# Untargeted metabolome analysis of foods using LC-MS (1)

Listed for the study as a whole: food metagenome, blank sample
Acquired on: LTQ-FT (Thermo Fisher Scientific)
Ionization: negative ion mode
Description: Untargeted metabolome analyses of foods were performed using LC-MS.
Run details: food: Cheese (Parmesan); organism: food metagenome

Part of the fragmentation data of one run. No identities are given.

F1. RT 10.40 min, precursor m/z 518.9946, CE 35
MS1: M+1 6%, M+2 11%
174.996 82
289.020 165
304.935 999
389.106 41
402.977 87
404.040 66
405.030 339

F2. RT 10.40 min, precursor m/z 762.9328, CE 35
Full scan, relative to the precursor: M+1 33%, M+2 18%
288.917 67
304.986 102
418.957 262
434.891 166
519.064 45
532.865 63
548.847 999
633.095 47
648.980 610

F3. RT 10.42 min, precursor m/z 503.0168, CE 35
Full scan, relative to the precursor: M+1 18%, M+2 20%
174.937 69
289.029 999
389.012 89

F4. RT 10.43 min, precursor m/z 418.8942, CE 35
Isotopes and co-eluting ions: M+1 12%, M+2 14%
289.039 262
304.945 999

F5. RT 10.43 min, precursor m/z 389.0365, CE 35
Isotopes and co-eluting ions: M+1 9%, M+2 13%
130.850 81
159.013 71
174.896 999
259.068 92
275.049 534
343.090 118

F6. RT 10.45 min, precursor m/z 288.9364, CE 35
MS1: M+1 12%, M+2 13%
158.920 94
174.904 999
244.904 270

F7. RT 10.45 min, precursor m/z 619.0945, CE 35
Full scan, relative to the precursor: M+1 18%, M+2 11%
275.183 45
288.979 49
304.976 47
389.193 126
402.974 98
404.108 91
405.046 999
505.235 86
572.892 74

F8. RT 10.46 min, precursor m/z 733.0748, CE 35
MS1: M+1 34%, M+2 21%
289.029 78
305.020 189
389.073 104
405.120 88
519.010 999
619.169 142

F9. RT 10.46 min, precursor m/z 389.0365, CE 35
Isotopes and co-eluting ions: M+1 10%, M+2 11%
130.885 79
158.999 76
174.887 999
259.201 70
275.191 486
343.194 129

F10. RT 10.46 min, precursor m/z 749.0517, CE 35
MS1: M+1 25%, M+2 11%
304.804 130
405.154 186
434.753 42
519.020 115
535.064 999
619.026 51
635.071 286

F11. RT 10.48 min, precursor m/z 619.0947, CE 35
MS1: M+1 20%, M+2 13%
288.993 43
304.954 43
389.199 102
404.183 63
405.040 999
505.224 74
572.993 44

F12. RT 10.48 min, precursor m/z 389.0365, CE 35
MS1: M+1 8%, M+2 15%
130.949 59
158.965 79
174.884 999
259.162 66
275.056 464
343.052 133

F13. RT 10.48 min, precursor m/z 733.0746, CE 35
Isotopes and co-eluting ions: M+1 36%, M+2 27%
288.980 99
304.924 275
389.204 167
405.169 102
418.948 53
503.070 59
517.001 60
518.527 203
519.139 999
618.582 86
619.255 168

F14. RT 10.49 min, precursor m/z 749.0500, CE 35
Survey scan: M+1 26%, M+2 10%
305.045 196
405.108 225
519.058 157
535.003 999
619.229 55
635.194 229

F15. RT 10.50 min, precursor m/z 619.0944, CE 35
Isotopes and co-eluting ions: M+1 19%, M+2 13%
304.900 47
389.177 107
405.056 999
505.189 88

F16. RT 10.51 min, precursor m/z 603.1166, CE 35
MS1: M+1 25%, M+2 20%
288.942 60
389.080 999
489.244 42

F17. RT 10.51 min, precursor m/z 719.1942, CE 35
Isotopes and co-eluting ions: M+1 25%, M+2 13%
275.189 58
405.060 142
489.199 105
503.034 57
504.054 74
505.192 999
605.226 56

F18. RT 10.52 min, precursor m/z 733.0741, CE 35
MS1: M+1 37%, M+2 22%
288.950 61
304.952 171
389.153 126
405.057 72
418.911 42
519.033 999
619.052 111

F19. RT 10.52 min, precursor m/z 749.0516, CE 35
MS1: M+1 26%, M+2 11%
305.016 154
405.138 182
519.104 125
534.990 999
619.139 40
635.124 217

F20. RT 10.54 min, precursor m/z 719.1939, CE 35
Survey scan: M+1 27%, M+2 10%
275.081 52
405.100 145
489.172 98
503.029 42
504.137 65
505.168 999
605.265 49

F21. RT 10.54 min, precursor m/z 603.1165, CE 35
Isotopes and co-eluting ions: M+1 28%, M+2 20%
289.064 63
389.103 999
489.242 44

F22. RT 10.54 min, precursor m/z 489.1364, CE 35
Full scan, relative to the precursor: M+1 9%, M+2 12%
174.933 41
259.138 93
275.062 999
375.301 97

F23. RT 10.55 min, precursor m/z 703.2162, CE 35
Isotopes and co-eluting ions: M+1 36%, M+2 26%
275.153 74
389.073 150
489.181 999

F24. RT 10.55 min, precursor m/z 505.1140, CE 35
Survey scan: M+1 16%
174.874 49
275.100 999
289.001 58
290.996 50
375.221 302

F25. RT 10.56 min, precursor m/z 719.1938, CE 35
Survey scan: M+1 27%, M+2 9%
275.215 55
405.156 145
489.258 107
505.172 999
605.350 51

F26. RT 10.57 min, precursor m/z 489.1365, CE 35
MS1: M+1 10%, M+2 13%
259.121 92
275.063 999
375.195 81

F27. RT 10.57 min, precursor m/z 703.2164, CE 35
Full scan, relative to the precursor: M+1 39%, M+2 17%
275.060 65
389.156 140
489.152 999
635.104 41

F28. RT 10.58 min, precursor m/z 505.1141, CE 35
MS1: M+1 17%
275.055 999
375.203 286

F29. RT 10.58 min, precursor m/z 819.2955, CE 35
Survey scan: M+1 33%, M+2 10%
375.167 69
505.126 310
589.316 92
605.259 999

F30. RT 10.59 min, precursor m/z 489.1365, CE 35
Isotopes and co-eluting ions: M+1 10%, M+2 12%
174.963 45
259.174 95
275.065 999
375.283 93
